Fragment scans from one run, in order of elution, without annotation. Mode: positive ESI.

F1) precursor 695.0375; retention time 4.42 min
No.;m/z;INTENSITY
1;263.1387;100
2;360.1909;72
3;173.1280;64
4;693.3621;51
5;245.1165;45
6;326.2044;42
7;201.1206;38
8;226.1204;35
9;229.1539;35
10;200.1399;35
11;198.1246;34
12;116.0684;33
13;98.0588;30
14;155.0812;29
15;169.1323;28
16;340.1583;28
17;199.1093;27
18;628.3458;26
19;183.1503;25
20;86.0972;25
21;359.7368;24
22;230.1566;24

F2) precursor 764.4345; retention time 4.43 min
No.;m/z;INTENSITY
1;360.1903;100
2;361.1947;34
3;707.8989;25
4;183.1504;25
5;707.3892;24
6;211.1462;22
7;263.1401;22
8;326.2085;22
9;229.1537;19
10;195.1131;15
11;391.2276;12
12;264.1410;12
13;212.1026;12
14;120.0794;11
15;382.1757;11
16;529.2919;11
17;244.1268;11
18;98.0595;11
19;217.1364;10
20;365.2236;10
21;84.0445;10
22;374.1178;10

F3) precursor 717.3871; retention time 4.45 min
No.;m/z;INTENSITY
1;245.1144;100
2;229.1548;58
3;217.1369;54
4;120.0813;46
5;583.3325;45
6;169.1332;37
7;508.2726;37
8;360.1900;35
9;211.1431;33
10;244.1662;32
11;326.2097;31
12;409.2069;31
13;308.1965;31
14;263.1373;29
15;226.1163;28
16;310.1378;27
17;244.1277;26
18;230.1183;25
19;183.1483;23
20;136.0782;22
21;229.1035;21
22;314.1827;21

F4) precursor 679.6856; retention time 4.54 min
No.;m/z;INTENSITY
1;325.1418;100
2;183.1468;89
3;353.1360;85
4;211.1446;65
5;527.2836;63
6;229.1556;58
7;226.1192;42
8;558.2871;41
9;263.1416;40
10;217.1400;40
11;201.1218;33
12;195.1146;32
13;264.1404;30
14;419.7210;30
15;326.2106;29
16;354.1411;28
17;450.1927;28
18;110.0702;27
19;213.1305;27
20;323.1716;27
21;227.1103;26
22;120.0817;25

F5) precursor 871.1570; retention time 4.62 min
No.;m/z;INTENSITY
1;344.1786;100
2;583.3262;47
3;227.1038;44
4;340.1623;42
5;345.1912;36
6;230.1526;31
7;120.0811;26
8;230.1163;26
9;453.2449;26
10;409.2466;25
11;537.3082;24
12;226.1202;24
13;229.1572;23
14;244.1291;22
15;360.1929;22
16;336.1320;21
17;472.2367;20
18;263.1366;20
19;653.3605;20
20;834.5084;18
21;322.1722;18
22;455.2573;17

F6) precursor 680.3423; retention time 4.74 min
No.;m/z;INTENSITY
1;327.1450;100
2;183.1514;38
3;211.1443;24
4;328.1456;20
5;355.1388;18
6;260.0648;15
7;326.2089;15
8;337.1333;14
9;212.1476;13
10;116.0719;12
11;561.2444;9
12;323.1654;9
13;527.2931;9
14;311.1265;9
15;129.1020;8
16;232.0676;8
17;329.1457;8
18;278.1562;8
19;410.2150;8
20;229.1538;7
21;356.1419;7
22;363.1775;7

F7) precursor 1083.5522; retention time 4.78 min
No.;m/z;INTENSITY
1;1083.5525;100
2;337.2234;26
3;1055.5795;26
4;365.2216;23
5;360.1959;21
6;719.3668;21
7;229.1514;20
8;676.3582;17
9;234.1364;15
10;720.3434;15
11;230.1657;14
12;366.1658;14
13;610.3378;14
14;1056.5701;14
15;183.1480;13
16;458.1987;12
17;475.2253;12
18;513.2857;12
19;505.2544;12
20;252.1403;11
21;761.3917;11
22;609.3361;11

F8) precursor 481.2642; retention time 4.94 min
No.;m/z;INTENSITY
1;481.2611;100
2;188.0703;43
3;146.0593;25
4;205.0934;21
5;84.0791;19
6;172.0981;19
7;120.0870;17
8;130.0650;13
9;169.0986;13
10;161.0931;13
11;391.1698;12
12;162.0970;12
13;415.2211;11
14;423.2267;11
15;233.1831;11
16;435.7125;11
17;247.1228;11
18;251.1703;11
19;86.1017;10
20;223.1004;10
21;197.1032;9
22;288.1121;9

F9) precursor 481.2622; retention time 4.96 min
No.;m/z;INTENSITY
1;481.2621;100
2;205.1044;12
3;197.0142;11
4;162.0271;10
5;172.0964;10
6;235.1717;10
7;154.0609;9
8;107.0495;9
9;357.6778;8
10;105.0740;8
11;362.1957;8
12;235.1146;8
13;91.0554;8
14;181.0193;7
15;295.1352;7
16;343.1590;7
17;451.2513;7
18;328.1483;7
19;181.0964;7
20;230.1507;7
21;294.1631;7
22;197.1314;7

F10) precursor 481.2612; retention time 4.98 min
No.;m/z;INTENSITY
1;481.2614;100
2;172.0959;11
3;233.1905;11
4;240.0756;8
5;184.1107;8
6;326.0847;8
7;150.0338;8
8;146.0621;8
9;213.0735;8
10;228.1407;8
11;431.1279;8
12;176.1291;8
13;280.1244;8
14;352.6991;7
15;103.0523;7
16;185.0614;7
17;276.1660;7
18;125.0710;7
19;188.0689;7
20;313.6669;7
21;349.1206;7
22;413.6597;7

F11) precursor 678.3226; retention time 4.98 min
No.;m/z;INTENSITY
1;325.1289;100
2;353.1256;50
3;183.1485;37
4;211.1454;27
5;326.2084;18
6;116.0681;17
7;120.0807;15
8;327.1471;14
9;258.0580;12
10;326.1339;11
11;354.1288;11
12;240.0344;10
13;86.0944;10
14;260.0497;10
15;213.1264;10
16;340.0545;9
17;450.1776;9
18;327.2188;9
19;408.7219;9
20;492.2007;9
21;305.1947;9
22;230.1097;8

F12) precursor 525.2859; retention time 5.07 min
No.;m/z;INTENSITY
1;525.2849;100
2;129.1031;14
3;424.1388;14
4;341.2645;12
5;86.0555;11
6;227.1085;11
7;156.0799;11
8;401.0335;10
9;124.0444;10
10;172.1017;10
11;84.0845;10
12;116.0758;9
13;316.1319;9
14;321.1385;9
15;110.0707;9
16;364.2445;9
17;173.0164;9
18;238.1190;9
19;255.1203;9
20;351.4227;9
21;184.0995;9
22;266.1269;9

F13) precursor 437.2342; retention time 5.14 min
No.;m/z;INTENSITY
1;437.2328;100
2;280.1436;35
3;110.0711;15
4;331.2258;13
5;167.0591;13
6;120.0848;11
7;190.1165;11
8;129.1006;10
9;122.0576;9
10;229.0868;9
11;352.8026;9
12;211.1438;8
13;309.1041;8
14;176.0679;8
15;308.1322;8
16;272.1302;7
17;333.2370;7
18;172.0964;7
19;311.1644;7
20;312.6670;7
21;409.2273;7
22;168.0403;7

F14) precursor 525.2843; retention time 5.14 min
No.;m/z;INTENSITY
1;525.2863;100
2;155.0836;14
3;332.0587;13
4;271.1243;12
5;349.1531;12
6;116.0712;12
7;416.5056;12
8;348.1472;12
9;87.0430;11
10;147.0800;11
11;195.1074;11
12;136.0789;11
13;171.0720;11
14;212.0943;11
15;253.1112;11
16;462.4625;11
17;331.2117;11
18;518.1778;10
19;182.0607;10
20;259.1343;10
21;313.1136;10
22;448.9939;10

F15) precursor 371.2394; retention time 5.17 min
No.;m/z;INTENSITY
1;371.2404;100
2;329.1896;24
3;188.0404;16
4;266.1336;15
5;273.1370;15
6;332.2144;10
7;241.9994;9
8;258.0399;9
9;213.0989;9
10;289.0499;9
11;263.0162;9
12;160.0539;9
13;202.0351;9
14;251.1226;9
15;78.9220;8
16;253.0984;8
17;193.9896;8
18;86.0960;8
19;212.9013;8
20;238.1035;8
21;291.9874;8
22;319.0967;8

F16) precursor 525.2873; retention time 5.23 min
No.;m/z;INTENSITY
1;525.2858;100
2;116.0693;15
3;523.2503;12
4;386.0567;11
5;292.1184;11
6;155.1207;11
7;331.6783;11
8;102.0605;10
9;123.0830;10
10;107.0492;10
11;330.1885;10
12;178.0516;9
13;311.2344;9
14;215.1334;9
15;441.1349;9
16;135.9444;9
17;299.0092;9
18;299.0937;9
19;373.2793;8
20;328.0068;8
21;110.0756;8
22;253.0928;8

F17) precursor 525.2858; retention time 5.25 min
No.;m/z;INTENSITY
1;525.2881;100
2;110.0720;13
3;370.6878;9
4;299.1812;9
5;69.9911;8
6;397.9343;8
7;453.7787;8
8;328.8968;8
9;159.0973;8
10;298.2262;8
11;387.2295;8
12;455.6862;8
13;156.0763;8
14;267.1491;8
15;308.1841;8
16;359.9134;8
17;204.1132;8
18;120.0672;7
19;154.0753;7
20;275.0795;7
21;464.7908;7
22;345.1681;7

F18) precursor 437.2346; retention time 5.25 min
No.;m/z;INTENSITY
1;437.2367;100
2;395.1357;16
3;183.1458;14
4;194.0811;13
5;229.1523;13
6;214.1275;12
7;84.0426;11
8;130.0872;11
9;263.0872;11
10;233.1873;11
11;230.0867;10
12;113.0735;10
13;145.1074;10
14;176.1233;10
15;172.0918;9
16;318.9655;9
17;200.0441;9
18;94.0286;9
19;251.1273;9
20;212.1430;9
21;306.3199;9
22;199.0276;9

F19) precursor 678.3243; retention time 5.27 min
No.;m/z;INTENSITY
1;325.1300;100
2;353.1229;57
3;211.1434;54
4;183.1486;44
5;326.2077;28
6;229.1513;22
7;116.0701;18
8;258.0508;17
9;326.1313;14
10;450.1749;13
11;184.1522;11
12;212.1440;9
13;240.0390;7
14;203.1092;7
15;117.0953;7
16;354.1239;7
17;110.0711;6
18;139.0398;6
19;298.0753;6
20;355.1324;6
21;138.0571;6
22;615.3027;6

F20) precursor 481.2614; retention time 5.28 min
No.;m/z;INTENSITY
1;481.2613;100
2;266.1256;18
3;208.2032;16
4;267.1317;15
5;159.1099;10
6;158.0785;9
7;87.0783;9
8;276.8165;9
9;240.0646;8
10;404.2643;8
11;172.0972;8
12;308.1982;8
13;239.1262;8
14;268.1932;8
15;406.7180;8
16;157.0729;8
17;232.0449;8
18;258.1357;8
19;327.9783;8
20;235.9034;7
21;337.7994;7
22;257.1021;7

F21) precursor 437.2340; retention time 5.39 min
No.;m/z;INTENSITY
1;437.2348;100
2;233.1878;28
3;158.0584;16
4;183.1481;16
5;229.1500;16
6;234.1936;15
7;356.2195;13
8;299.6731;12
9;132.9802;11
10;320.1772;11
11;246.1110;11
12;110.0721;10
13;143.1148;10
14;117.9616;10
15;249.0636;10
16;235.0309;10
17;235.2003;10
18;243.1326;10
19;237.1024;9
20;280.1487;9
21;248.0263;9
22;144.1010;9

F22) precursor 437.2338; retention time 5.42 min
No.;m/z;INTENSITY
1;437.2367;100
2;211.1437;14
3;233.1851;13
4;390.2289;12
5;159.1073;11
6;211.9776;10
7;306.9118;10
8;245.1215;10
9;281.1760;10
10;195.1099;10
11;355.2172;10
12;394.8870;10
13;125.0515;9
14;175.9994;9
15;295.1984;9
16;315.1500;9
17;293.0721;9
18;362.1609;9
19;110.0734;9
20;240.1724;9
21;310.1520;9
22;182.1868;9

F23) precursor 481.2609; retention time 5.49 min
No.;m/z;INTENSITY
1;481.2604;100
2;172.1013;16
3;110.0707;14
4;305.0340;11
5;151.0589;10
6;409.6736;9
7;284.1604;9
8;164.0571;9
9;259.9916;8
10;423.2751;8
11;246.9193;8
12;411.4901;8
13;167.0393;8
14;137.0894;8
15;159.0922;8
16;376.1808;8
17;320.0100;8
18;361.0531;8
19;102.0897;7
20;144.1607;7
21;274.1537;7
22;309.1455;7

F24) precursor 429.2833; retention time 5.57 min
No.;m/z;INTENSITY
1;429.2813;100
2;105.0673;9
3;172.0970;7
4;133.0671;6
5;387.2355;5
6;134.0876;5
7;282.0803;5
8;323.1689;5
9;204.1134;5
10;136.9337;4
11;259.1015;4
12;324.9509;4
13;427.0672;4
14;209.1222;4
15;223.0172;4
16;290.2005;4
17;341.2262;4
18;154.0854;4
19;186.1129;4
20;338.6881;4
21;381.2373;4
22;161.0996;4

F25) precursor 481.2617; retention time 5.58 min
No.;m/z;INTENSITY
1;481.2597;100
2;251.1041;17
3;129.1007;12
4;395.2035;10
5;276.1392;10
6;125.0294;9
7;255.9944;8
8;245.0802;8
9;282.0869;8
10;305.0622;8
11;420.9884;8
12;282.0202;8
13;349.1318;8
14;271.0764;7
15;364.0703;7
16;368.1552;7
17;130.0851;7
18;291.3462;7
19;299.0338;7
20;385.1401;7
21;98.9747;7
22;124.0755;7

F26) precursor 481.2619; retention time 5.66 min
No.;m/z;INTENSITY
1;481.2608;100
2;172.0987;17
3;421.1353;8
4;84.0809;8
5;188.1484;8
6;332.0662;8
7;110.0669;7
8;217.1459;7
9;207.0575;7
10;110.1087;7
11;190.0728;7
12;213.0643;7
13;273.1511;7
14;295.2781;7
15;358.7381;7
16;372.6848;7
17;205.0260;7
18;367.0917;7
19;174.9909;7
20;301.1031;7
21;149.0053;7
22;281.0794;7

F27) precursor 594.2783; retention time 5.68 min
No.;m/z;INTENSITY
1;268.2629;100
2;269.2645;23
3;217.0961;10
4;333.1445;10
5;445.1023;10
6;268.3366;10
7;146.0621;10
8;332.9942;9
9;149.1364;9
10;292.7456;9
11;129.1020;9
12;314.1734;9
13;316.9702;9
14;359.7025;9
15;461.5612;8
16;312.0279;8
17;335.1560;8
18;393.2101;8
19;255.9306;8
20;242.9716;8
21;430.4998;8
22;464.2085;8

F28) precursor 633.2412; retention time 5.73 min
No.;m/z;INTENSITY
1;349.0055;100
2;633.2390;95
3;176.9916;64
4;285.2433;64
5;330.9954;45
6;256.9607;44
7;195.0034;37
8;479.2379;34
9;615.2314;31
10;286.2414;30
11;269.0362;29
12;274.9677;19
13;387.1932;19
14;350.0056;18
15;423.0439;18
16;287.2426;15
17;370.2705;14
18;405.1076;14
19;342.7603;13
20;263.1548;13
21;345.1122;13
22;450.9248;13

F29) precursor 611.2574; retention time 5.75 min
No.;m/z;INTENSITY
1;285.2419;100
2;155.0093;18
3;286.2456;17
4;98.9845;7
5;234.9750;6
6;291.0071;3
7;229.0514;3
8;109.1025;3
9;172.0945;3
10;229.2169;3
11;287.2464;3
12;247.0580;2
13;156.0144;2
14;137.0173;2
15;247.2304;2
16;309.0145;2

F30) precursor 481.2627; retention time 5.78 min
No.;m/z;INTENSITY
1;481.2596;100
2;172.0950;11
3;283.1562;8
4;322.1044;7
5;314.0569;6
6;289.0432;5
7;337.0945;5
8;275.0333;5
9;230.0807;5
10;321.2095;5
11;158.1034;5
12;239.0215;5
13;258.7269;5
14;129.1011;5
15;212.9336;5
16;128.9831;5
17;167.9861;5
18;437.1902;5
19;455.2705;5
20;277.1306;5
21;301.2478;5
22;333.3132;5

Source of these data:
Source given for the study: environmental samples
Mass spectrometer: maXis
Preparation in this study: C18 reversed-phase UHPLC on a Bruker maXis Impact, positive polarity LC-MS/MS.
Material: bacterial isolate
Setting: cave
Study: Cave Bacteria Metabolic Profiling
MassIVE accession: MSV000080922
